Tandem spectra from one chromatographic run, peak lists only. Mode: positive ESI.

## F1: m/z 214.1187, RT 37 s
* 84.959[16]
* 123.093[9]
* 143.989[10]
* 144.102[14]
* 150.100[17]
* 152.032[12]
* 162.008[12]
* 168.111[11]
* 186.107[11]
* 191.038[19]
* 193.067[11]
* 196.101[9]
* 198.943[10]
* 214.117[100]

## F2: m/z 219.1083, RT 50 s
* 84.960[19]
* 98.026[19]
* 134.095[22]
* 140.984[34]
* 141.050[33]
* 146.092[15]
* 152.031[25]
* 166.998[27]
* 202.080[27]
* 214.969[25]
* 217.100[82]
* 219.107[100]

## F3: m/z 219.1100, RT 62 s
* 86.058[13]
* 90.057[18]
* 102.052[14]
* 104.029[23]
* 110.975[13]
* 124.074[13]
* 144.065[13]
* 146.061[12]
* 174.085[12]
* 192.100[12]
* 200.092[13]
* 211.088[15]
* 217.103[81]
* 219.107[100]

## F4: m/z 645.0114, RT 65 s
* 82.037[38]
* 209.974[38]
* 240.058[32]
* 245.064[24]
* 266.800[22]
* 291.942[26]
* 346.046[29]
* 374.085[25]
* 393.092[25]
* 420.468[34]
* 516.085[28]
* 567.932[24]
* 593.435[38]
* 645.018[100]

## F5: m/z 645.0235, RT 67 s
* 112.973[39]
* 201.073[36]
* 215.075[39]
* 227.020[33]
* 270.068[33]
* 276.980[38]
* 307.046[50]
* 314.903[36]
* 354.884[35]
* 430.133[39]
* 468.836[62]
* 488.033[36]
* 622.022[35]
* 641.507[100]

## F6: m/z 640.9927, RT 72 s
* 169.059[68]
* 243.914[86]
* 288.925[57]
* 295.958[57]
* 310.054[76]
* 326.198[76]
* 442.734[62]
* 477.119[62]
* 493.946[100]
* 499.972[62]
* 513.006[81]
* 602.018[81]
* 606.580[78]
* 630.995[59]

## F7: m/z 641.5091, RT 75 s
* 148.988[25]
* 234.039[25]
* 291.044[30]
* 295.100[27]
* 314.072[36]
* 324.021[31]
* 329.040[29]
* 366.216[26]
* 397.969[29]
* 534.928[28]
* 544.777[25]
* 588.332[25]
* 602.022[100]
* 641.505[70]

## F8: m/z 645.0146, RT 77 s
* 235.119[42]
* 242.952[36]
* 342.975[37]
* 380.883[44]
* 445.850[47]
* 467.225[41]
* 476.053[28]
* 489.049[29]
* 492.539[29]
* 499.021[35]
* 624.967[36]
* 641.505[36]
* 642.014[42]
* 645.008[100]

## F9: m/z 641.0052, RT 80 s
* 140.003[41]
* 266.014[32]
* 327.147[29]
* 339.117[30]
* 358.877[29]
* 414.132[49]
* 480.005[37]
* 535.771[46]
* 562.000[39]
* 562.992[41]
* 573.830[33]
* 582.003[45]
* 602.020[100]
* 641.011[54]

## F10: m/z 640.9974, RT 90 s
* 254.922[55]
* 264.057[43]
* 317.982[55]
* 372.984[43]
* 388.025[63]
* 451.090[49]
* 460.017[45]
* 512.825[69]
* 536.524[43]
* 548.409[59]
* 594.046[100]
* 602.030[100]
* 618.962[45]
* 641.000[71]

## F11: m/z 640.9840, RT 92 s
* 140.066[33]
* 232.064[33]
* 256.079[37]
* 289.060[30]
* 414.133[32]
* 423.203[32]
* 426.920[33]
* 493.923[32]
* 595.873[43]
* 596.228[30]
* 596.910[29]
* 602.020[100]
* 613.140[33]
* 614.139[32]

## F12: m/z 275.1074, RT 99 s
* 128.114[7]
* 151.098[6]
* 155.070[4]
* 169.103[4]
* 185.101[9]
* 186.005[5]
* 197.954[4]
* 201.099[4]
* 212.090[5]
* 235.953[6]
* 238.871[6]
* 240.080[6]
* 273.231[7]
* 275.108[100]

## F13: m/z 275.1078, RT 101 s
* 130.084[4]
* 133.104[3]
* 156.113[5]
* 171.134[4]
* 180.077[4]
* 212.087[5]
* 217.068[6]
* 238.010[6]
* 238.970[4]
* 249.006[3]
* 258.087[4]
* 259.092[3]
* 259.114[16]
* 275.107[100]

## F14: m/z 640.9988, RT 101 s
* 217.007[41]
* 241.948[27]
* 246.918[27]
* 274.935[29]
* 329.129[33]
* 334.827[31]
* 351.885[31]
* 369.023[26]
* 409.990[27]
* 481.008[37]
* 541.962[34]
* 582.020[28]
* 602.027[63]
* 640.995[100]

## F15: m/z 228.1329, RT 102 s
* 79.040[9]
* 82.067[11]
* 86.098[18]
* 112.084[11]
* 114.978[10]
* 153.103[12]
* 167.081[9]
* 181.948[9]
* 181.964[9]
* 182.126[16]
* 197.073[11]
* 204.963[13]
* 212.090[9]
* 228.132[100]

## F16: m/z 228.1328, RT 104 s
* 116.068[16]
* 117.999[10]
* 126.066[6]
* 127.957[7]
* 128.069[6]
* 142.964[7]
* 149.069[6]
* 164.944[6]
* 169.070[9]
* 203.937[6]
* 210.027[15]
* 210.117[9]
* 225.066[11]
* 228.133[100]

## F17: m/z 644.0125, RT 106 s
* 83.053[9]
* 300.921[5]
* 356.680[6]
* 426.030[6]
* 441.048[6]
* 456.834[6]
* 514.979[5]
* 522.935[5]
* 562.025[7]
* 579.053[5]
* 602.030[11]
* 641.006[17]
* 641.501[8]
* 644.010[100]

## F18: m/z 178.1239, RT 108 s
* 87.084[9]
* 91.056[15]
* 101.058[9]
* 119.048[26]
* 119.073[9]
* 149.013[14]
* 155.967[10]
* 168.021[9]
* 171.969[11]
* 178.126[100]

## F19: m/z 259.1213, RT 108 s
* 84.044[64]
* 86.095[98]
* 126.092[63]
* 132.098[100]
* 149.062[55]
* 172.075[50]
* 193.017[50]
* 198.111[98]
* 201.109[52]
* 215.046[59]
* 223.054[50]
* 242.106[52]
* 242.137[57]
* 247.032[50]

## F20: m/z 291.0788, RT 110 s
* 139.062[6]
* 141.061[9]
* 144.102[5]
* 181.026[6]
* 188.072[6]
* 195.054[15]
* 211.102[6]
* 221.069[8]
* 224.031[6]
* 229.063[6]
* 231.085[19]
* 266.924[7]
* 280.069[6]
* 289.090[100]

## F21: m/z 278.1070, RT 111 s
* 81.055[12]
* 129.068[13]
* 147.051[17]
* 170.082[13]
* 200.919[17]
* 213.925[15]
* 216.098[18]
* 231.130[23]
* 235.082[16]
* 237.074[16]
* 259.116[48]
* 261.763[21]
* 276.113[100]
* 278.109[20]

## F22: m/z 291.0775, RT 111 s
* 134.900[3]
* 152.070[3]
* 153.029[4]
* 158.080[3]
* 164.058[3]
* 175.063[4]
* 177.044[8]
* 221.068[4]
* 231.085[9]
* 246.082[4]
* 275.116[5]
* 279.091[3]
* 289.089[100]
* 289.168[7]

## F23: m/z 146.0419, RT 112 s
* 98.984[10]
* 113.036[34]
* 122.016[8]
* 123.839[10]
* 124.031[12]
* 125.024[10]
* 126.043[35]
* 132.982[18]
* 134.031[13]
* 135.032[12]
* 135.049[9]
* 135.941[10]
* 142.034[8]
* 146.042[100]

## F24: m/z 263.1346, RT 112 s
* 99.040[2]
* 160.020[2]
* 212.088[2]
* 261.130[100]
* 263.135[30]

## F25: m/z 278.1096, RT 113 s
* 136.064[9]
* 137.042[13]
* 140.062[15]
* 164.072[9]
* 166.057[11]
* 203.926[12]
* 205.934[10]
* 209.826[10]
* 213.944[10]
* 255.038[11]
* 258.099[14]
* 259.117[18]
* 261.088[13]
* 276.113[100]

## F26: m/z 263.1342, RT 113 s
* 169.046[2]
* 261.082[2]
* 261.131[100]
* 263.135[22]

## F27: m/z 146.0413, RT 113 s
* 91.023[12]
* 100.030[14]
* 117.965[9]
* 119.037[10]
* 122.018[11]
* 123.038[15]
* 126.043[11]
* 133.031[30]
* 146.042[100]

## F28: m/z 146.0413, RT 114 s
* 86.976[24]
* 91.022[30]
* 100.041[27]
* 120.026[27]
* 126.045[78]
* 127.048[26]
* 129.085[45]
* 133.018[50]
* 134.972[15]
* 135.051[23]
* 142.032[35]
* 146.041[100]

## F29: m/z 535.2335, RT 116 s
* 261.133[11]
* 264.093[3]
* 291.077[5]
* 297.092[100]
* 298.094[21]
* 299.093[4]
* 319.102[3]
* 325.941[3]
* 372.176[3]
* 380.134[4]
* 437.850[4]
* 517.247[3]
* 520.227[3]
* 533.207[3]

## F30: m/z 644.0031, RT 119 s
* 141.901[10]
* 175.088[10]
* 268.160[11]
* 280.110[10]
* 339.098[13]
* 369.030[14]
* 389.199[10]
* 403.973[12]
* 540.066[10]
* 572.092[10]
* 572.883[10]
* 603.032[10]
* 623.113[10]
* 644.006[100]

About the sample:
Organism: Homo sapiens
MS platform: maXis impact HD
Extract: 90% ethanol-water
Material: stool (fecal swab)
Method: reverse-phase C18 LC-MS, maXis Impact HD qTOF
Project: American Gut Phase 1 - Metabolomics
Tags: human, stool, fecal, metabolome
